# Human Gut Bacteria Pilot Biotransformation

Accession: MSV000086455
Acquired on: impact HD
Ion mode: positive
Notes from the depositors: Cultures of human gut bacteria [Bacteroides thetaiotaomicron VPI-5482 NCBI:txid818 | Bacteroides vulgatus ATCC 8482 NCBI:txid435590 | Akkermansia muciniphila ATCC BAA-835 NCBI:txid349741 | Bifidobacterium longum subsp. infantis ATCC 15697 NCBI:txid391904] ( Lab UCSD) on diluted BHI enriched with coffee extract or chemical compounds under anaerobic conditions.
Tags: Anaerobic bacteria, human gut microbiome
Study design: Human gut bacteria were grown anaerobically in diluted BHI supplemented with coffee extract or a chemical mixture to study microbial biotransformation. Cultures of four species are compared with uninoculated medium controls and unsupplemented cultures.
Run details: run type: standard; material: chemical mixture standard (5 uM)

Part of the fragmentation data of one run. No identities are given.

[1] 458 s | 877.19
217.08 23
359.04 30
360.05 8
433.07 33
434.08 8
435.06 11
467.10 31
468.09 25
469.09 16
541.12 100
542.12 41
543.12 39
544.12 11
616.14 9

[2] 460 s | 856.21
223.03 10
299.05 9
300.05 7
301.04 6
355.06 13
356.06 19
357.05 11
358.06 6
359.01 6
373.09 5
430.08 7
432.08 5
853.48 6
856.21 100

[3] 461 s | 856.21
184.86 5
225.04 7
284.99 8
299.05 10
301.04 7
355.06 18
356.06 17
357.05 9
371.09 6
372.09 7
373.09 14
374.08 11
431.08 7
856.21 100

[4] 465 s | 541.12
104.95 3
169.02 2
176.03 3
177.05 2
184.86 4
236.97 2
299.04 6
300.04 4
301.04 6
344.96 3
346.96 4
417.03 2
539.27 2
541.12 100

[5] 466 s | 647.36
104.95 4
160.99 2
175.01 3
267.87 2
337.09 7
587.55 7
588.54 5
608.42 14
609.42 4
645.32 2
647.36 100

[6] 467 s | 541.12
104.95 5
123.00 6
137.02 8
167.02 6
175.00 5
184.86 12
186.96 8
197.06 5
223.07 5
300.05 7
301.04 8
539.27 7
541.12 100
541.30 6

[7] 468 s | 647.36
80.90 6
104.95 3
146.97 5
175.00 3
184.86 4
237.10 3
337.09 12
341.14 4
587.55 6
588.55 7
608.42 20
609.42 9
645.55 10
647.36 100

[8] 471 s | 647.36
107.92 5
181.06 4
184.86 7
186.97 4
196.96 5
237.09 5
307.14 4
337.10 10
587.54 11
608.42 78
609.42 29
645.45 5
647.36 100
647.49 4

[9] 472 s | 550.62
80.90 3
104.95 5
107.92 3
183.03 2
186.97 3
267.10 2
298.33 4
329.13 2
377.26 2
547.43 3
548.34 3
548.61 3
550.62 100

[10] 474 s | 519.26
104.95 6
132.95 5
160.98 5
175.00 8
176.03 4
184.86 4
186.97 5
235.11 5
338.10 4
516.44 5
517.37 10
517.45 5
519.26 100

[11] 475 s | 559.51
175.01 3
181.05 3
269.11 4
319.21 3
556.49 3
557.30 5
557.48 8
559.51 100

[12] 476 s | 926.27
223.04 14
299.04 35
300.05 11
355.06 100
356.06 32
357.05 16
359.02 26
360.02 10
371.09 40
372.09 13
373.08 10
429.08 39
430.08 14
445.11 10
